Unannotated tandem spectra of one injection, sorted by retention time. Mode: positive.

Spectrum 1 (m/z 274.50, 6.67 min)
abundant [above 50% of base peak]: 89.0607 133.0874 149.0248 177.1140 | less abundant [15-50%]: 195.1246 239.1506 | low abundance [below 15%]: 134.0921 136.0626 150.0280 152.1077 178.1174 221.1381 237.1611 255.1716

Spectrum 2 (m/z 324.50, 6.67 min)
abundant [above 50% of base peak]: 283.1764 305.1595 321.1327 | less abundant [15-50%]: 89.0596 133.0870 177.1132 284.1814 306.1633 322.1375 | low abundance [below 15%]: 239.1501 285.1823 297.1564 300.2036 319.1396

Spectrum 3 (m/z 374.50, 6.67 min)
abundant [above 50% of base peak]: 352.2189 355.0659 | less abundant [15-50%]: 149.0220 199.9238 249.1594 266.9979 334.2126 353.2279 360.2191 361.1242 363.1432 364.2201 367.1948 371.0897

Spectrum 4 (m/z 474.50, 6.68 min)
abundant [above 50% of base peak]: 341.0176 445.1133 446.1235 467.1854 | less abundant [15-50%]: 147.0648 207.0308 221.0851 281.0535 369.1223 429.0882 430.0948 447.1210 459.1702 461.2680

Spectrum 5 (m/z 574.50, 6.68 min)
abundant [above 50% of base peak]: 561.2655 | less abundant [15-50%]: 505.3047 543.2532 551.2192 557.2726 559.2609 559.3085 562.2780 569.2548 571.2436 | low abundance [below 15%]: 545.2587 554.3083 560.3066 565.2573

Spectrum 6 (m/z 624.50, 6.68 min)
abundant [above 50% of base peak]: 610.1830 611.2038 | less abundant [15-50%]: 355.0720 356.0735 608.3268 610.3103 612.1803 616.3738 617.3917 | low abundance [below 15%]: 221.0896 357.0612 611.2954 613.2124 614.3551

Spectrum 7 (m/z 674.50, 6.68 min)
abundant [above 50% of base peak]: 321.1320 429.0893 651.1866 654.3488 656.3488 658.4081 672.3597 | less abundant [15-50%]: 341.0235 355.0746 430.0867 653.3520 657.3790 663.3483 670.3143

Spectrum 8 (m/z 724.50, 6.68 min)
abundant [above 50% of base peak]: 305.1607 457.2016 714.3345 719.3904 | less abundant [15-50%]: 112.8939 206.9808 634.3262 701.3883 703.3804 706.3214 708.2868 709.2869 720.3647 722.5344

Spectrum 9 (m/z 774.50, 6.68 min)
abundant [above 50% of base peak]: 321.1300 | less abundant [15-50%]: 305.1586 473.1799 750.4325 751.3909 758.2346 759.2188 760.2200 764.4136 766.4243 | low abundance [below 15%]: 475.1648 764.5655 768.4403 769.4807

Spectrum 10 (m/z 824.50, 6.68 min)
abundant [above 50% of base peak]: 112.8962 206.9832 809.4140 810.4855 814.4451 818.3881 819.2724 | less abundant [15-50%]: 356.0637 758.6105 774.0444 802.5114 802.6074 812.5386 813.3976

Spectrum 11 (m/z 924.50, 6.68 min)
abundant [above 50% of base peak]: 881.5160 902.3934 903.2335 907.2761 907.4785 908.2491 | less abundant [15-50%]: 112.8973 206.9804 740.2748 902.2788 910.3991 912.9234 917.1714 918.3162

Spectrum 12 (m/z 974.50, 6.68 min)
abundant [above 50% of base peak]: 964.3821 965.5023 968.0119 | less abundant [15-50%]: 951.1805 953.4205 954.4354 955.7853 959.0451 960.8828 966.3538 967.1705 968.1580 968.3654 971.5585

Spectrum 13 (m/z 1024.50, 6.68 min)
abundant [above 50% of base peak]: 1001.6006 1010.4060 | less abundant [15-50%]: 1002.4365 1004.4943 1006.8500 1009.4417 1009.6570 1010.2526 1010.9767 1011.7941 1012.4180 1018.2189 1020.5274 1022.4140

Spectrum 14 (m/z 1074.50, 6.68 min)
abundant [above 50% of base peak]: 1064.4207 1068.0815 1068.2628 1068.4581 | less abundant [15-50%]: 896.2584 1054.5193 1058.2003 1063.4208 1068.6746 1068.8750 1071.6709 1072.3367 1072.6827 1072.8824

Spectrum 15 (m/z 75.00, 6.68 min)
abundant [above 50% of base peak]: 59.0495 | less abundant [15-50%]: 53.0022 61.0388 | low abundance [below 15%]: 53.0388 54.0049 55.0538 57.0326 57.0551 60.0458 65.0373 68.0476 69.0434 72.0814 73.0673

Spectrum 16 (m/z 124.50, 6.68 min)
abundant [above 50% of base peak]: 114.0902 118.0847 | less abundant [15-50%]: 58.0645 59.0485 70.0645 | low abundance [below 15%]: 58.0291 59.0723 65.0386 72.0810 73.0630 77.0362 91.0539 115.0930 121.0268

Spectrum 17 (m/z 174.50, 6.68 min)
abundant [above 50% of base peak]: 72.0816 133.0654 135.0426 149.0251 162.1121 | less abundant [15-50%]: 55.0549 91.0545 105.0696 117.0576 120.0820 135.1023 136.0770 143.1200 163.0423

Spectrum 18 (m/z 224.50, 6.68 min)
abundant [above 50% of base peak]: 120.0816 207.1137 | less abundant [15-50%]: 103.0540 149.0262 161.1076 205.1599 208.1151 | low abundance [below 15%]: 118.0657 121.0847 131.0499 146.0610 149.0604 166.0853 188.0714

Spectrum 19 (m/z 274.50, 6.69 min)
abundant [above 50% of base peak]: 89.0602 133.0862 149.0231 177.1123 | less abundant [15-50%]: 239.1475 | low abundance [below 15%]: 134.0900 150.0274 152.1078 178.1150 195.1211 205.0837 221.1348 237.1616 255.1700

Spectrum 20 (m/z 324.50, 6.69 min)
abundant [above 50% of base peak]: 283.1746 305.1560 321.1298 | less abundant [15-50%]: 89.0592 133.0851 177.1120 284.1789 306.1600 322.1360 | low abundance [below 15%]: 134.0901 285.1761 297.1555 300.2003 319.1358

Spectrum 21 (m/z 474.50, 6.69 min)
abundant [above 50% of base peak]: 305.1574 341.0197 429.0876 445.1240 452.1912 467.1871 | less abundant [15-50%]: 147.0677 221.0868 281.0508 369.1217 430.0918 446.1230 451.2072 465.1956

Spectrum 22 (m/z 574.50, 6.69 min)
abundant [above 50% of base peak]: 561.2632 | less abundant [15-50%]: 505.2985 559.2445 560.2936 562.2676 563.2608 | low abundance [below 15%]: 506.2935 543.2573 551.3013 556.3267 558.2806 559.3054 562.1560 568.1866

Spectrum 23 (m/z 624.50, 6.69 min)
abundant [above 50% of base peak]: 355.0681 610.1805 611.1983 | less abundant [15-50%]: 221.0864 281.0512 356.0682 612.1843 613.1838 616.3657 | low abundance [below 15%]: 267.0028 610.3259 612.2555 612.3105 614.1754

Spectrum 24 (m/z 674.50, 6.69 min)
abundant [above 50% of base peak]: 654.3377 657.3766 | less abundant [15-50%]: 321.1275 341.0173 355.0675 429.0896 655.3543 656.3657 658.3580 658.4382 664.3010 670.3257 671.3642 672.3076

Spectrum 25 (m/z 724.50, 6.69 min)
abundant [above 50% of base peak]: 702.3475 706.3376 713.4423 714.3576 719.3716 | less abundant [15-50%]: 457.2094 496.5987 708.2603 711.8392 717.1995 717.3508 719.5311 720.3668 721.3884

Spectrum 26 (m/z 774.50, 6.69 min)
abundant [above 50% of base peak]: 321.1291 | less abundant [15-50%]: 305.1518 473.1776 750.4507 752.4619 758.2180 759.2237 762.2213 763.3381 764.2072 764.4810 765.4216 766.4185 768.5570

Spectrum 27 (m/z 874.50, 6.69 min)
abundant [above 50% of base peak]: 861.5244 | less abundant [15-50%]: 206.9810 420.6693 632.4543 852.4467 853.3222 854.3290 854.4777 860.2833 861.4393 863.4424 864.2560 867.3975 868.8038

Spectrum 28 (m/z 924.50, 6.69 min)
abundant [above 50% of base peak]: 901.4009 907.2629 | less abundant [15-50%]: 206.9889 900.4727 902.9322 904.3501 907.4894 908.2393 908.4686 910.5057 914.5968 916.2717 921.4128 922.0002

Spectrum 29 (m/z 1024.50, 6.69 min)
abundant [above 50% of base peak]: 206.9780 1000.5132 1002.9194 1007.1562 1009.8803 1014.7084 1016.8494 1017.0206 1021.2133 1021.8723 | less abundant [15-50%]: 1014.4866 1014.9319 1018.6516 1018.7777

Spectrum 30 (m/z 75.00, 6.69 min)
abundant [above 50% of base peak]: 59.0505 | less abundant [15-50%]: 53.0019 60.0516 61.0368 69.0462 | low abundance [below 15%]: 51.0245 55.0547 56.0521 58.0290 58.0692 65.0379 70.0638 72.0465 73.0648

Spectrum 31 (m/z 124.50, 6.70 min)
abundant [above 50% of base peak]: 114.0920 118.0876 | less abundant [15-50%]: 58.0663 59.0497 59.0732 70.0656 | low abundance [below 15%]: 55.0548 58.0304 65.0408 72.0824 73.0647 77.0383 115.0931 121.0324

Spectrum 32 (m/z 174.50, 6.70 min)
abundant [above 50% of base peak]: 72.0816 135.0466 149.0243 162.1104 | less abundant [15-50%]: 70.0647 103.0462 116.0681 118.0876 120.0822 146.0636 163.0406 163.1153 170.0954 171.1084

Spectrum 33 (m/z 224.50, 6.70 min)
abundant [above 50% of base peak]: 120.0808 207.1134 | less abundant [15-50%]: 103.0553 149.0237 161.1066 188.0691 208.1155 | low abundance [below 15%]: 118.0642 121.0852 131.0488 146.0593 149.0597 166.0842 205.1593

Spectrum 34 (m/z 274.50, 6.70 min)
abundant [above 50% of base peak]: 89.0590 133.0847 149.0222 177.1113 | less abundant [15-50%]: 195.1216 239.1488 | low abundance [below 15%]: 134.0892 136.0602 150.0259 152.1044 178.1123 205.0842 221.1372 255.1697

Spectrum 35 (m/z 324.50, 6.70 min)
abundant [above 50% of base peak]: 283.1761 305.1586 321.1323 | less abundant [15-50%]: 89.0594 133.0868 177.1133 284.1805 297.1568 306.1628 322.1374 | low abundance [below 15%]: 239.1511 285.1826 300.2038 319.1410

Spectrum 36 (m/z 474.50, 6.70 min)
abundant [above 50% of base peak]: 305.1540 341.0154 429.0845 445.1158 452.1906 467.1762 | less abundant [15-50%]: 147.0628 276.1569 295.0969 343.0106 369.1186 446.1171 451.2166 453.1976

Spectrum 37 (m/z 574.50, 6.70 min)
abundant [above 50% of base peak]: 561.2620 | less abundant [15-50%]: 505.2959 543.2553 559.2965 562.2722 563.2697 571.2503 | low abundance [below 15%]: 555.2501 556.3162 559.2518 560.2648 562.1378 570.3116 572.2919

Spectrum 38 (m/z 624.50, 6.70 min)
abundant [above 50% of base peak]: 355.0727 610.1812 611.1871 612.1854 | less abundant [15-50%]: 221.0847 281.0518 356.0706 357.0668 603.2813 610.3196 613.1888 614.3531 616.3668 | low abundance [below 15%]: 604.3685

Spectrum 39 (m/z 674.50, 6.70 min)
abundant [above 50% of base peak]: 321.1304 429.0883 654.3550 655.3438 656.3666 672.3468 | less abundant [15-50%]: 341.0237 355.0650 430.0879 431.0831 657.3615 659.3722 660.3473 665.3502

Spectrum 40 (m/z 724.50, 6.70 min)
abundant [above 50% of base peak]: 305.1558 561.1786 705.1484 708.2473 714.3810 | less abundant [15-50%]: 206.9843 322.7134 389.1265 543.1339 562.1827 634.3203 711.3232 715.3741 719.3730

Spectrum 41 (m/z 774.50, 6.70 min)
abundant [above 50% of base peak]: 321.1270 764.2140 | less abundant [15-50%]: 305.1559 503.1087 750.4387 757.3574 758.3166 759.2268 760.2264 761.2150 763.2414 765.2034 765.4223 772.3325

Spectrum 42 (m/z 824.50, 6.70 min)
abundant [above 50% of base peak]: 206.9866 245.0789 503.1154 728.4455 798.8991 808.1743 808.7806 813.5052 814.3727 819.2968 820.4937 821.4082 | less abundant [15-50%]: 114.8916 709.4299

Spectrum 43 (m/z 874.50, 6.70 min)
abundant [above 50% of base peak]: 861.5381 | less abundant [15-50%]: 112.8974 206.9801 304.7308 764.3431 766.3785 860.8932 863.8209 869.9561 870.3912 | low abundance [below 15%]: 740.3475 862.5300 863.4403 872.3541

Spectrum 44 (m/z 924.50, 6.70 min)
abundant [above 50% of base peak]: 112.8944 900.8671 902.6439 907.1990 907.2496 908.2353 908.7639 910.2801 912.3179 914.2554 914.9089 921.9919 | less abundant [15-50%]: 906.6196 919.2381

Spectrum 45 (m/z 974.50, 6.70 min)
abundant [above 50% of base peak]: 966.8626 967.1913 967.5177 967.8618 | less abundant [15-50%]: 206.9800 953.0197 956.4058 958.0811 960.8394 964.4322 965.4850 966.3716 968.1910 972.5421

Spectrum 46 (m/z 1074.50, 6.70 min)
abundant [above 50% of base peak]: 1065.4648 1066.3060 1067.8387 1068.2930 1070.5020 | less abundant [15-50%]: 1061.0692 1063.4846 1064.4612 1067.6715 1068.0775 1068.8716 1069.0840 1070.1093 1070.2755

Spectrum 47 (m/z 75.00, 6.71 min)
abundant [above 50% of base peak]: 59.0489 | low abundance [below 15%]: 53.0008 53.0357 56.0507 60.0475 60.0813 61.0348 69.0436 70.0643

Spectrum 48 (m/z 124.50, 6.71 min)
abundant [above 50% of base peak]: 58.0661 114.0916 118.0873 | less abundant [15-50%]: 59.0497 65.0397 70.0657 | low abundance [below 15%]: 55.0550 58.0293 59.0737 69.0724 72.0820 84.0817 109.0080 119.0910

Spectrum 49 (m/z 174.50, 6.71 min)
abundant [above 50% of base peak]: 72.0801 135.0426 149.0203 162.1105 163.0372 163.1209 | less abundant [15-50%]: 70.0644 105.0695 120.0782 133.0643 144.0683 152.1356 157.0940 170.0964

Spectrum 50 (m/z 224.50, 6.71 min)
abundant [above 50% of base peak]: 120.0805 207.1121 | less abundant [15-50%]: 103.0538 149.0235 161.1064 188.0702 205.1588 | low abundance [below 15%]: 118.0656 121.0826 131.0482 146.0580 149.0588 166.0853 208.1135

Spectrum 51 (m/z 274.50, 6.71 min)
abundant [above 50% of base peak]: 89.0588 133.0848 149.0235 | less abundant [15-50%]: 177.1118 239.1471 | low abundance [below 15%]: 134.0888 136.0613 150.0271 152.1051 195.1220 205.0862 221.1349 255.1700 265.1628

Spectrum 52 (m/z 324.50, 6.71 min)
abundant [above 50% of base peak]: 283.1764 305.1599 321.1324 | less abundant [15-50%]: 89.0607 133.0870 177.1128 284.1809 306.1630 322.1376 | low abundance [below 15%]: 195.1241 239.1479 285.1826 297.1552 300.2025

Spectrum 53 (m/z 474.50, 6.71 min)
abundant [above 50% of base peak]: 341.0153 445.1163 452.1937 | less abundant [15-50%]: 147.0663 207.0316 221.0854 276.1615 305.1559 429.0877 446.1209 451.2036 453.1952 461.2768 467.1866

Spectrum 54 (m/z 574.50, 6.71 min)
abundant [above 50% of base peak]: 561.2674 562.2737 | less abundant [15-50%]: 505.3057 559.2539 560.2523 563.2714 | low abundance [below 15%]: 418.2368 506.3138 527.2871 543.2572 555.2465 559.3071 560.3961 565.2601

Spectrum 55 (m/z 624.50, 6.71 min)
abundant [above 50% of base peak]: 610.1833 611.1918 | less abundant [15-50%]: 221.0835 355.0709 356.0770 612.1856 613.1823 614.3544 616.3740 617.3768 | low abundance [below 15%]: 281.0495 326.9681 357.0687 612.2521

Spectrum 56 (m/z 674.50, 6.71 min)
abundant [above 50% of base peak]: 341.0142 429.0905 654.3430 655.3347 656.3575 669.3292 670.3346 672.3361 | less abundant [15-50%]: 321.1289 430.0914 569.2737 653.3743 658.3460 668.3212

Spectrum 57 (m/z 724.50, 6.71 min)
abundant [above 50% of base peak]: 389.1283 561.1739 708.2675 719.3856 720.3882 | less abundant [15-50%]: 242.0756 245.0915 305.1594 446.1757 545.2930 663.3660 701.4296 713.2680 717.3093

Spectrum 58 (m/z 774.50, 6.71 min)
abundant [above 50% of base peak]: 321.1307 764.2138 | less abundant [15-50%]: 305.1608 751.4381 757.3215 758.1949 758.2431 760.2408 763.3035 765.2250 766.2114 766.3933 769.4913 770.2229

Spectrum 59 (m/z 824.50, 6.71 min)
abundant [above 50% of base peak]: 654.4886 802.1713 809.1467 820.2753 | less abundant [15-50%]: 598.5270 633.2715 740.4166 782.4122 806.3624 808.1329 817.4910 819.3292 820.6879 821.5094

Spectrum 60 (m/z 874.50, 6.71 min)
abundant [above 50% of base peak]: 861.5299 862.5029 | less abundant [15-50%]: 112.8940 206.9821 642.4591 706.3339 814.4091 852.4233 858.3199 860.2799 860.5155 864.5017 | low abundance [below 15%]: 800.3607 856.3531

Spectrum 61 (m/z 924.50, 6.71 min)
abundant [above 50% of base peak]: 870.1282 903.4587 907.3827 916.4088 919.4637 | less abundant [15-50%]: 429.0869 650.5057 872.5085 906.2497 907.9935 912.4245 913.5339 920.5131 920.9717

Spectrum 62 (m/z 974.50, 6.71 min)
abundant [above 50% of base peak]: 944.3824 967.1796 967.5204 967.8439 | less abundant [15-50%]: 112.8933 952.4212 958.0573 959.0905 961.5486 964.2529 965.3710 966.3278 966.4175 966.8523

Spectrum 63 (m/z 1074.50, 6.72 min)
abundant [above 50% of base peak]: 1063.4324 1064.4591 1068.0793 | less abundant [15-50%]: 112.8944 1058.1134 1058.2697 1058.9719 1059.6759 1065.4946 1068.4851 1069.8320 1070.7330 1072.4573 1072.6766

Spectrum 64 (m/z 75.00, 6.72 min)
abundant [above 50% of base peak]: 59.0504 | less abundant [15-50%]: 61.0377 | low abundance [below 15%]: 53.0028 53.0382 55.0541 58.0643 60.0474 65.0377 69.0452 72.0804 73.0657

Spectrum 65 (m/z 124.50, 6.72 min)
abundant [above 50% of base peak]: 114.0905 118.0853 | less abundant [15-50%]: 58.0647 59.0484 65.0380 70.0648 | low abundance [below 15%]: 55.0540 58.0280 59.0721 72.0803 73.0630 81.0690 115.0942 121.0317

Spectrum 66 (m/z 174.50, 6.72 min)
abundant [above 50% of base peak]: 135.0451 162.1143 | less abundant [15-50%]: 72.0804 117.0586 118.0859 120.0810 127.0479 130.0741 133.0682 144.0718 146.0632 149.0254 160.0997 163.0378

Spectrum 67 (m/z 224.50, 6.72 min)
abundant [above 50% of base peak]: 120.0806 207.1115 | less abundant [15-50%]: 103.0540 149.0226 161.1037 188.0697 205.1590 208.1183 | low abundance [below 15%]: 121.0852 131.0475 146.0581 149.0553 217.1053 220.1793

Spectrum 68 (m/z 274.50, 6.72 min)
abundant [above 50% of base peak]: 89.0590 133.0851 149.0235 177.1119 | less abundant [15-50%]: 195.1221 239.1476 | low abundance [below 15%]: 134.0880 136.0620 150.0262 152.1052 178.1152 205.0839 221.1355 255.1694

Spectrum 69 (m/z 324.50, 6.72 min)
abundant [above 50% of base peak]: 283.1747 305.1563 321.1295 | less abundant [15-50%]: 89.0597 133.0861 177.1121 284.1792 306.1620 322.1342 | low abundance [below 15%]: 195.1224 285.1792 297.1559 300.1997 319.1367

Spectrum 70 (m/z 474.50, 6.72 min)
abundant [above 50% of base peak]: 445.1198 452.1927 | less abundant [15-50%]: 221.0867 276.1591 295.1050 341.0204 369.1274 429.0925 430.0971 431.0926 446.1263 451.2137 453.1957 467.1851

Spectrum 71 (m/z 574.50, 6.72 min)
abundant [above 50% of base peak]: 561.2715 | less abundant [15-50%]: 505.2993 556.3008 559.2563 560.2541 562.2698 563.2593 | low abundance [below 15%]: 527.2815 543.2766 552.2072 559.3184 565.2562 569.1801 571.2451

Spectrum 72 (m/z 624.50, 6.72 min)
abundant [above 50% of base peak]: 610.1801 611.1908 | less abundant [15-50%]: 355.0670 612.1876 613.1728 616.3601 617.3810 | low abundance [below 15%]: 356.0723 357.0606 607.3569 610.3170 614.1835 615.3743 619.3222

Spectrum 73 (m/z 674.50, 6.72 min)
abundant [above 50% of base peak]: 429.0848 654.3303 655.3463 656.3497 658.3287 659.3856 672.3431 | less abundant [15-50%]: 321.1281 430.0946 638.3586 653.3671 657.3664 669.3403 670.3292

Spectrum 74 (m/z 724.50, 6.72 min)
abundant [above 50% of base peak]: 371.1291 446.1527 525.1776 543.1884 561.1804 601.1680 633.2160 708.2466 709.2439 711.3635 714.3704 715.4096 721.3555 722.3752

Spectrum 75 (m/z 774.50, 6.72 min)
abundant [above 50% of base peak]: 321.1328 764.2129 | less abundant [15-50%]: 305.1639 750.4673 752.4586 757.3615 758.2139 759.2223 760.2285 766.4376 767.4196 770.2075 771.4167 | low abundance [below 15%]: 765.2125

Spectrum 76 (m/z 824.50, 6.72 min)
abundant [above 50% of base peak]: 808.3993 810.5167 812.4879 814.4696 815.3915 816.3789 | less abundant [15-50%]: 112.8946 803.1119 809.4249 809.4775 810.2772 815.5984 815.7034 820.2512

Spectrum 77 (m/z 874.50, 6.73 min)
abundant [above 50% of base peak]: 861.5264 863.5331 | less abundant [15-50%]: 112.8953 114.8912 554.5378 704.4213 720.4130 821.5621 853.2236 857.3784 858.6028 862.0989 862.5178 864.2120

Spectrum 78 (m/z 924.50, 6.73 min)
abundant [above 50% of base peak]: 852.2009 905.5570 914.2470 915.4174 918.3936 | less abundant [15-50%]: 206.9842 902.4235 906.2274 906.5942 907.2733 910.2767 912.6118 921.8806 922.0264

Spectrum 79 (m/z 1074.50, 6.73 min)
abundant [above 50% of base peak]: 1052.3661 1054.1688 1062.4822 1063.4596 1068.0725 1068.4697 1068.6738 | less abundant [15-50%]: 1059.2347 1067.2471 1068.2623 1069.3981 1069.8022 1072.6517 1072.8922

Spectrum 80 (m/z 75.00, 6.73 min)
abundant [above 50% of base peak]: 59.0482 | low abundance [below 15%]: 53.0025 53.0377 55.0527 56.0508 60.0451 61.0355 69.0444 72.0437

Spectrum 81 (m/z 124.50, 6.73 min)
abundant [above 50% of base peak]: 58.0648 114.0910 118.0855 | less abundant [15-50%]: 55.0542 59.0487 59.0705 65.0381 70.0655 73.0632 77.0372 | low abundance [below 15%]: 58.0291 79.0540 84.0795 115.0938

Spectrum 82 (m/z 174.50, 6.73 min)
abundant [above 50% of base peak]: 72.0813 118.0770 120.0814 135.0463 149.0234 162.1124 | less abundant [15-50%]: 70.0655 73.0626 84.9598 91.0541 130.0858 133.0655 136.0752 161.0993

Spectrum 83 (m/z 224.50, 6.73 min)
abundant [above 50% of base peak]: 120.0816 207.1141 | less abundant [15-50%]: 103.0545 121.0831 146.0615 149.0247 161.1051 188.0693 205.1593 | low abundance [below 15%]: 118.0652 166.0849 208.1160 219.1747 220.1826

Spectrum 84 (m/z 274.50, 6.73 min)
abundant [above 50% of base peak]: 89.0603 133.0863 149.0238 177.1129 | less abundant [15-50%]: 239.1512 | low abundance [below 15%]: 134.0901 136.0632 150.0274 152.1072 178.1176 195.1225 221.1402 255.1746 265.1647

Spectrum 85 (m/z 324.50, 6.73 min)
abundant [above 50% of base peak]: 283.1741 305.1557 321.1298 | less abundant [15-50%]: 89.0590 133.0848 177.1115 284.1779 306.1596 322.1337 | low abundance [below 15%]: 239.1463 285.1808 297.1534 300.1997 319.1358

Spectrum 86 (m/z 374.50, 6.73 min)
abundant [above 50% of base peak]: 149.0210 334.2125 352.2228 355.0704 361.1275 367.1954 | less abundant [15-50%]: 129.0532 199.9231 249.1609 353.2220 357.2132 364.2216 366.2000 371.1085

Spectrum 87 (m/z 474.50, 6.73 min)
abundant [above 50% of base peak]: 452.1938 | less abundant [15-50%]: 221.0878 276.1592 341.0194 342.0203 369.1245 429.0912 445.1203 446.1242 451.2201 453.1955 467.1890 | low abundance [below 15%]: 281.0488 343.0191

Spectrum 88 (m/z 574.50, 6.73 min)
abundant [above 50% of base peak]: 561.2625 | less abundant [15-50%]: 505.2960 559.2437 559.3096 562.2709 563.2656 572.2800 | low abundance [below 15%]: 506.3104 555.2559 558.2701 564.2674 568.3025 570.2847 572.3155

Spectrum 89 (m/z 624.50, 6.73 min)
abundant [above 50% of base peak]: 610.1807 611.1836 | less abundant [15-50%]: 355.0693 612.1893 613.1967 616.3649 | low abundance [below 15%]: 267.0053 281.0552 356.0745 357.0656 610.3259 614.1798 614.3550 617.3768

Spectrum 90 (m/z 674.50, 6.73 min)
abundant [above 50% of base peak]: 321.1289 429.0929 654.3359 656.3621 669.3547 672.3397 | less abundant [15-50%]: 430.0897 431.0868 653.3625 655.3248 657.3470 658.3024 667.3585 671.3268

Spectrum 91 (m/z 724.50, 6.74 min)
abundant [above 50% of base peak]: 389.1339 561.1711 708.2473 719.3683 720.3762 | less abundant [15-50%]: 359.1159 447.1555 525.2061 709.2327 709.2863 713.3540 716.3604 719.6829 721.3849

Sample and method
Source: Homo sapiens
Instrument: TripleTOF 5600+
Study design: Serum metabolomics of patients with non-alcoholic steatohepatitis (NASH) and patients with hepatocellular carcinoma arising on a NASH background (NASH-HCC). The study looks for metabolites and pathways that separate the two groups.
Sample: clinical group: NASH without carcinoma; method: SWATH positive mode; material: serum
Title: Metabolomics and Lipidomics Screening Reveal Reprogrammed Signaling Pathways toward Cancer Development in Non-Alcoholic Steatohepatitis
